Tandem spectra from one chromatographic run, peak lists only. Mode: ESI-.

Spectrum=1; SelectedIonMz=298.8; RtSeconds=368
Ion m/z	Int.
299.2	1000
221.1	902

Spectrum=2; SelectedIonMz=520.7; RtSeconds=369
Ion m/z	Int.
366.7	1000
364.7	780
126.9	746

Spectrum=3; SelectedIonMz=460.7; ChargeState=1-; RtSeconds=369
Ion m/z	Int.
159.8	1000

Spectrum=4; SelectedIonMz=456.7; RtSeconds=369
Ion m/z	Int.
312.9	641
126.9	1000

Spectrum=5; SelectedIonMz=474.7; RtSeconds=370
Ion m/z	Int.
126.9	1000

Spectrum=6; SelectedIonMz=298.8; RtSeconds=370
Ion m/z	Int.
299.2	634
270.1	634
221.1	1000

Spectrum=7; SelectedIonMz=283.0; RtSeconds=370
Ion m/z	Int.
128.9	1000

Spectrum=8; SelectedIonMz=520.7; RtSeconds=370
Ion m/z	Int.
366.7	1000
364.7	668
318.8	267
316.8	293
298.8	250
282.8	198
254.8	220
252.8	220
234.9	224
160.8	216
126.9	677

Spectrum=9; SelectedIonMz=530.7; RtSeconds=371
Ion m/z	Int.
446.6	142
364.7	436
362.7	607
298.8	287
296.8	607
288.9	196
283.8	196
282.8	215
281.8	836
252.9	149
252.8	538
251.8	149
250.8	1000
218.9	167
172.8	167
142.0	185
126.9	436

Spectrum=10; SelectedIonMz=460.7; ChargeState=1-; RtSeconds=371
Ion m/z	Int.
250.0	675
193.1	1000
143.1	850

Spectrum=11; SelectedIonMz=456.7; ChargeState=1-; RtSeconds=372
Ion m/z	Int.
126.9	1000

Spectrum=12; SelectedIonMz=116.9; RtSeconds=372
Ion m/z	Int.
116.9	1000

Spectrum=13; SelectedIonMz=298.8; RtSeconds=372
Ion m/z	Int.
299.2	395
283.8	339
239.1	339
221.1	1000

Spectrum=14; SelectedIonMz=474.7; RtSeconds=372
Ion m/z	Int.
149.0	1000
126.9	879

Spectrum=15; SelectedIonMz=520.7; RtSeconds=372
Ion m/z	Int.
460.7	162
366.7	799
364.7	1000
318.8	192
316.8	463
300.8	201
298.8	236
296.8	201
284.8	358
252.8	249
250.8	205

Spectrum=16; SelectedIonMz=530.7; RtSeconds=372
Ion m/z	Int.
376.7	133
364.7	785
362.7	710
298.8	399
296.8	1000
283.8	177
282.8	242
281.8	816
252.8	659
250.8	806
218.9	372
170.8	130
139.0	143
126.9	331

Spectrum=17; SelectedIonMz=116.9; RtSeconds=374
Ion m/z	Int.
116.9	1000

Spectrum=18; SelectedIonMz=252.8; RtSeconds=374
Ion m/z	Int.
206.2	1000

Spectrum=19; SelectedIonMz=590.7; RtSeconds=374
Ion m/z	Int.
396.7	47
316.8	115
314.8	294
313.8	122
312.8	65
272.8	98
270.8	87
268.8	44
264.9	134
216.8	47
172.8	44
126.9	196
117.9	67
116.9	1000
115.0	136
114.9	86
114.0	72
113.0	55

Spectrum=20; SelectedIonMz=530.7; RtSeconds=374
Ion m/z	Int.
464.8	243
458.7	190
364.7	952
362.7	386
314.8	186
298.8	271
296.8	695
283.8	262
282.8	229
281.8	257
252.8	181
250.8	286
250.8	529
126.9	1000

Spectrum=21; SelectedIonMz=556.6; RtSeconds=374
Ion m/z	Int.
366.7	413
214.8	315
126.9	1000

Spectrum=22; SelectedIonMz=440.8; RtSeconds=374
Ion m/z	Int.
345.0	1000

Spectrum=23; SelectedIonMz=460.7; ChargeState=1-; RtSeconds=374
Ion m/z	Int.
126.9	1000

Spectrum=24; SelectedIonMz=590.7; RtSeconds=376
Ion m/z	Int.
396.7	159
316.8	250
315.8	81
314.8	441
312.8	362
272.8	131
270.8	221
264.9	127
262.9	95
235.9	81
234.9	161
126.9	213
117.9	101
117.9	78
116.9	1000
115.0	422
114.0	227
113.0	106

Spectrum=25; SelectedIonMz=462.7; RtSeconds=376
Ion m/z	Int.
341.2	380
126.9	1000

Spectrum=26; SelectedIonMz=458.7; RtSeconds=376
Ion m/z	Int.
126.9	1000

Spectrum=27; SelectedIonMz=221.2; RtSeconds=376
Ion m/z	Int.
221.2	1000

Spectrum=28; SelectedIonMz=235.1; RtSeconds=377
Ion m/z	Int.
235.1	458
177.1	1000

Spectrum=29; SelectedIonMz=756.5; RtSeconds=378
Ion m/z	Int.
414.7	441
252.8	1000
250.8	817
228.8	516
216.8	430
162.8	882
160.8	850
158.8	548
126.9	807

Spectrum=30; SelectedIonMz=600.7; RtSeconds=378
Ion m/z	Int.
208.9	50
126.9	1000

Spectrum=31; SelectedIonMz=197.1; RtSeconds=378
Ion m/z	Int.
153.1	1000

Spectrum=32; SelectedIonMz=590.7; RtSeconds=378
Ion m/z	Int.
395.7	155
316.8	188
314.8	607
313.8	205
312.8	243
270.8	172
262.9	284
236.9	188
199.1	159
178.4	209
126.9	218
116.9	1000
115.0	866

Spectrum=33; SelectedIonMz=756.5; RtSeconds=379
Ion m/z	Int.
756.5	204
376.8	175
252.8	446
250.8	531
182.8	251
161.6	275
160.8	1000
158.8	507
126.9	251

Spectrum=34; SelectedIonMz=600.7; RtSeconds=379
Ion m/z	Int.
126.9	1000

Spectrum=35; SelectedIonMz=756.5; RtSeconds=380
Ion m/z	Int.
252.8	359
252.7	289
250.8	317
218.8	289
162.8	542
160.8	859
158.8	655
126.9	1000

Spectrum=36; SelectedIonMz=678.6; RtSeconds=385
Ion m/z	Int.
426.8	886
424.9	294
352.9	170
332.9	183
330.9	183
304.9	209
303.0	141
250.8	294
237.0	474
223.0	141
126.9	1000
116.9	186

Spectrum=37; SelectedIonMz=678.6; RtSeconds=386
Ion m/z	Int.
428.8	469
427.9	291
426.9	849
424.9	754
382.9	285
382.9	285
332.9	413
330.9	464
251.0	307
250.8	1000
248.9	212
246.9	229
237.0	726
227.0	352
223.0	212
126.9	335
116.9	212

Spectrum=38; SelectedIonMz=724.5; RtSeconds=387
Ion m/z	Int.
724.5	1000
722.5	309
630.6	85
522.7	208
520.7	125
518.7	136
480.7	85
472.8	150
471.8	96
470.8	273
468.8	96
426.7	208
424.8	349
126.9	201

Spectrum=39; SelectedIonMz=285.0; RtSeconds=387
Ion m/z	Int.
237.0	1000

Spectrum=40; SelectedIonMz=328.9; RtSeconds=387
Ion m/z	Int.
172.8	1000

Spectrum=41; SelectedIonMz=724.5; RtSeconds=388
Ion m/z	Int.
724.5	1000
722.5	324
630.6	67
522.7	59
521.7	51
520.7	207
518.7	191
472.8	196
470.8	177
440.8	62
426.7	97
425.8	51
424.7	115
404.8	86
386.7	78
184.8	51
126.9	144

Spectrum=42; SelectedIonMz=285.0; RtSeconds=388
Ion m/z	Int.
128.9	1000

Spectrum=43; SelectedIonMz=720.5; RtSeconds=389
Ion m/z	Int.
720.5	877
520.7	193
518.7	216
480.7	164
470.8	413
470.7	223
424.7	178
384.8	230
126.9	1000

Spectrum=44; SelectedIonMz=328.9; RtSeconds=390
Ion m/z	Int.
172.8	1000

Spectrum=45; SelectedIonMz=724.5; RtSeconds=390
Ion m/z	Int.
724.5	1000
722.7	71
722.5	179
665.1	94
564.7	77
522.7	113
520.7	250
518.7	83
518.7	81
472.7	194
470.8	177
426.7	123
424.7	150
406.8	92
404.8	125
216.8	198
180.8	87
126.9	148

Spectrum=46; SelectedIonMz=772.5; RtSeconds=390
Ion m/z	Int.
772.5	609
770.5	299
626.2	116
519.7	102
507.7	161
472.7	147
406.8	778
405.8	172
404.8	1000
403.9	213
402.8	368
184.8	150
126.9	440

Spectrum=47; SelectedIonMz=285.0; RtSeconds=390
Ion m/z	Int.
178.9	870
128.9	1000

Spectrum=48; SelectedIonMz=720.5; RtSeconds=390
Ion m/z	Int.
720.5	891
718.5	308
520.7	301
518.7	425
470.8	356
468.8	582
424.7	459
422.7	260
404.8	473
336.8	274
238.8	260
126.9	1000
116.9	274

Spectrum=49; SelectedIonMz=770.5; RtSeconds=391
Ion m/z	Int.
770.5	486
768.5	129
645.6	87
505.7	120
503.7	129
406.8	394
406.8	89
404.8	1000
403.8	122
402.8	345
250.8	157
126.9	448
116.9	89

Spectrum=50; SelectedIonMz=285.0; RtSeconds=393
Ion m/z	Int.
188.9	514
128.9	1000

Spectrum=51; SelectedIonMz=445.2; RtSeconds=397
Ion m/z	Int.
126.9	1000

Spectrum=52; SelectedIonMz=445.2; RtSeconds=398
Ion m/z	Int.
325.1	741
268.2	926
126.9	1000

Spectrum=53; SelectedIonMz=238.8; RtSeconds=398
Ion m/z	Int.
221.1	1000
221.1	566

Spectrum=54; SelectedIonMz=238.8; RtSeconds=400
Ion m/z	Int.
238.8	1000

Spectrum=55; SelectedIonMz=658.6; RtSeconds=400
Ion m/z	Int.
500.8	370
499.8	208
498.8	607
418.9	386
417.9	208
416.9	149
126.9	1000

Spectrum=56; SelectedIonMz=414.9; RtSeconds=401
Ion m/z	Int.
179.0	1000
126.9	523

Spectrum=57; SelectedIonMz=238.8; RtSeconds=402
Ion m/z	Int.
221.1	1000

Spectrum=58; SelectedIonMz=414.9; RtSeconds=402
Ion m/z	Int.
179.0	1000
126.9	922

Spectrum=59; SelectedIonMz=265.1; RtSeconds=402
Ion m/z	Int.
265.1	1000

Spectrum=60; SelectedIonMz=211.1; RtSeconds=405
Ion m/z	Int.
211.1	851
112.1	809
111.1	1000

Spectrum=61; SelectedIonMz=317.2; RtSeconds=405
Ion m/z	Int.
317.2	1000
270.2	177
269.2	709
231.1	194
204.1	210
203.1	343
155.1	190

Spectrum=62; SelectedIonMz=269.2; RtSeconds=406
Ion m/z	Int.
269.2	1000

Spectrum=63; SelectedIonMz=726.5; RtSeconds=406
Ion m/z	Int.
566.7	125
564.7	233
562.7	184
486.8	539
484.8	314
482.8	109
426.8	121
406.8	480
405.8	134
404.8	1000
403.8	163
402.8	285
388.8	298
386.8	106
326.9	91
324.9	158
323.9	90
126.9	629

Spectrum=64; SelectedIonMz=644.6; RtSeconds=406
Ion m/z	Int.
376.2	833
126.9	1000

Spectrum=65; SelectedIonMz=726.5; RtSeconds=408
Ion m/z	Int.
566.7	130
564.7	224
562.7	87
487.8	66
486.8	344
484.8	215
482.8	97
406.8	476
405.8	157
404.8	1000
402.8	450
390.8	157
388.8	313
386.8	165
326.9	221
324.9	109
323.9	70
126.9	179

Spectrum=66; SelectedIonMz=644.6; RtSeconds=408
Ion m/z	Int.
480.8	253
126.9	1000

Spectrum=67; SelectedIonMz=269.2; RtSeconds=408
Ion m/z	Int.
269.2	1000
225.2	210

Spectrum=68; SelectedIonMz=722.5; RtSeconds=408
Ion m/z	Int.
664.9	93
562.7	241
560.7	103
486.8	91
484.8	321
482.8	315
480.8	88
406.9	92
404.8	684
402.8	1000
402.8	69
388.8	360
386.8	297
326.9	71
324.9	113
324.9	101
323.9	67
126.9	392

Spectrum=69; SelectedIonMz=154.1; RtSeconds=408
Ion m/z	Int.
139.0	1000

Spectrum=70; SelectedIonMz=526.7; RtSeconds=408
Ion m/z	Int.
250.8	131
189.2	74
184.8	74
126.9	1000

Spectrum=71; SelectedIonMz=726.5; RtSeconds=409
Ion m/z	Int.
566.7	59
564.7	225
488.8	61
486.8	260
484.8	241
482.8	77
406.8	290
405.8	79
404.8	1000
403.8	67
402.8	340
390.8	106
388.8	370
386.8	79
360.8	63
326.9	68
324.9	70
126.9	348

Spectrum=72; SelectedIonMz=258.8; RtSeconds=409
Ion m/z	Int.
199.2	704
155.1	1000
133.0	796
109.1	871

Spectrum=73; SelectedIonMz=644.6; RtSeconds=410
Ion m/z	Int.
291.2	267
126.9	1000
116.9	727

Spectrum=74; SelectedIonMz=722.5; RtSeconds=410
Ion m/z	Int.
564.7	72
564.7	120
562.7	176
486.8	134
484.8	274
482.8	211
453.0	66
406.9	89
406.8	100
404.8	651
402.8	1000
388.8	217
386.8	280
371.1	141
342.8	73
324.9	143
295.3	60
126.9	693

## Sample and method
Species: Asparagopsis taxiformis
MS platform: Bruker timsTOF
Preparation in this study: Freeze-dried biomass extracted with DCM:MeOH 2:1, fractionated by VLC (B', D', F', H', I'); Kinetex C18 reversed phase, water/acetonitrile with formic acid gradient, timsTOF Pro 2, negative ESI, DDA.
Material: gametophyte thalli
Time: Fall
Sampling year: 2021
Run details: chromatography: Reversed phase; Phenomenex Kinetex C18 (50 x 2.1mm,1.7um)
Project: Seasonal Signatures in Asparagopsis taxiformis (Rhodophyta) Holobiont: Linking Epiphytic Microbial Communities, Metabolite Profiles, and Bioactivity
